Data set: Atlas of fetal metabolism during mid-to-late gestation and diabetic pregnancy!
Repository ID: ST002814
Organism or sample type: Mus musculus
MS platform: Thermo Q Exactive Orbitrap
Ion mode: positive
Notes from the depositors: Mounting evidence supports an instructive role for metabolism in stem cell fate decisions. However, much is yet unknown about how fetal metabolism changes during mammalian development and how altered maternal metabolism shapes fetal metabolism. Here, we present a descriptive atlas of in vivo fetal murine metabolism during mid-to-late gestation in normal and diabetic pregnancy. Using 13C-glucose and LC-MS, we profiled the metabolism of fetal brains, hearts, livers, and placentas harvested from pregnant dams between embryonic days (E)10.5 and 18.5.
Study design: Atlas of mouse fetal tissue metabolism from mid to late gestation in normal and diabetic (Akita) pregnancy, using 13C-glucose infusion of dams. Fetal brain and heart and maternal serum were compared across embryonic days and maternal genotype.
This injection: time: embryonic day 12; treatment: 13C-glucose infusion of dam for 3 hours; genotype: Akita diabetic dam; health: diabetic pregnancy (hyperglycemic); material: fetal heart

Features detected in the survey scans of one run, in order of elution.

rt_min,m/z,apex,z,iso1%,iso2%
5.47,277.0843,6.5e4,-,-,-
5.47,212.0517,5.3e4,-,-,-
5.47,316.1606,4.7e4,-,-,-
5.47,188.0912,4.6e4,-,-,-
5.47,206.1382,4.4e4,-,-,-
5.47,373.1357,3.3e4,-,-,-
5.47,158.0443,3.2e4,-,-,-
5.47,292.1494,3.2e4,-,-,-
5.47,327.1205,3.0e4,-,-,-
5.47,657.1999,2.7e4,-,-,-
5.47,365.2054,2.7e4,-,-,-
5.47,500.2944,2.6e4,-,-,-
5.47,422.1034,2.5e4,-,-,-
5.47,212.0474,2.3e4,-,-,-
5.47,279.1257,2.2e4,-,-,-
5.47,468.2419,2.0e4,-,-,-
5.47,184.1327,1.6e4,-,-,-
5.47,178.0350,1.3e4,-,-,-
5.52,224.1121,1.7e5,-,-,-
5.52,118.0997,1.6e5,-,-,-
5.52,482.1533,1.2e5,1,23,-
5.52,356.2165,1.2e5,1,20,-
5.52,358.1053,9.9e4,1,25,-
5.52,399.3566,8.9e4,1,27,-
5.52,187.0708,6.2e4,-,-,-
5.52,212.1386,5.5e4,-,-,-
5.52,118.0688,5.3e4,-,-,-
5.52,212.0542,5.2e4,-,-,-
5.52,100.0395,4.8e4,-,-,-
5.52,118.1039,4.7e4,-,-,-
5.52,589.2184,3.8e4,-,-,-
5.52,177.0864,3.6e4,-,-,-
5.52,301.0102,3.4e4,-,-,-
5.52,312.1642,3.2e4,-,-,-
5.52,359.1834,3.2e4,-,-,-
5.52,897.4447,2.4e4,-,-,-
5.52,191.1102,2.4e4,-,-,-
5.52,263.2359,2.1e4,-,-,-
5.52,604.3738,2.0e4,-,-,-
5.52,245.0760,2.0e4,-,-,-
5.52,198.1120,1.4e4,-,-,-
5.57,194.1018,1.8e5,1,9,15
5.57,563.5491,1.5e5,1,37,-
5.57,400.1135,1.3e5,-,-,-
5.57,733.2528,1.3e5,1,48,-
5.57,245.0154,8.7e4,-,-,-
5.57,455.1789,6.3e4,-,-,-
5.57,218.1130,3.7e4,-,-,-
5.57,352.1698,2.5e4,-,-,-
5.57,198.1232,2.4e4,-,-,-
5.57,130.1019,1.7e4,-,-,-
5.57,332.1840,1.7e4,-,-,-
5.57,164.0735,1.7e4,-,-,-
5.62,341.1726,1.6e5,1,14,-
5.62,282.1187,1.3e5,-,-,-
5.62,269.1346,5.1e4,-,-,-
5.62,217.0674,4.4e4,-,-,-
5.62,164.0663,2.9e4,-,-,-
5.62,286.1135,2.7e4,-,-,-
5.62,84.0811,2.7e4,-,-,-
5.62,235.0918,2.4e4,-,-,-
5.62,422.1812,2.3e4,-,-,-
5.62,281.1344,2.1e4,-,-,-
5.62,171.0891,2.0e4,-,-,-
5.67,185.1643,1.2e5,1,14,-
5.67,244.1281,7.6e4,-,-,-
5.67,786.1617,6.7e4,1,39,-
5.67,404.2052,6.6e4,-,-,-
5.67,216.1224,5.2e4,-,-,-
5.67,267.0577,5.0e4,-,-,-
5.67,167.0909,3.6e4,-,-,-
5.67,456.1020,3.3e4,-,-,-
5.67,181.0489,2.1e4,-,-,-
5.67,266.0737,2.0e4,-,-,-
5.67,192.1225,1.5e4,-,-,-
5.73,422.1573,9.4e4,-,-,-
5.73,381.1784,3.4e4,-,-,-
5.73,163.0384,3.0e4,-,-,-
5.73,97.9915,2.1e4,-,-,-
5.78,267.1188,1.0e5,-,-,-
5.78,203.1384,7.2e4,-,-,-
5.78,203.1020,6.5e4,-,-,-
5.78,245.1486,2.3e4,-,-,-
5.78,478.1449,1.6e4,-,-,-
5.83,174.0381,8.0e4,-,-,-
5.83,257.0734,3.4e4,-,-,-
5.83,190.0119,3.0e4,-,-,-
5.83,603.3513,2.1e4,-,-,-
5.83,428.2372,1.7e4,-,-,-
5.89,248.1230,1.4e5,-,-,-
5.89,115.0503,1.4e5,-,-,-
5.89,286.1749,1.2e5,-,-,-
5.89,212.1779,5.5e4,-,-,-
5.89,387.1783,4.3e4,-,-,-
5.89,387.1411,3.8e4,-,-,-
5.89,371.1206,3.5e4,-,-,-
5.89,279.1000,2.9e4,-,-,-
5.89,729.2390,2.6e4,-,-,-
5.89,404.1467,2.4e4,-,-,-
5.89,133.0791,2.2e4,-,-,-
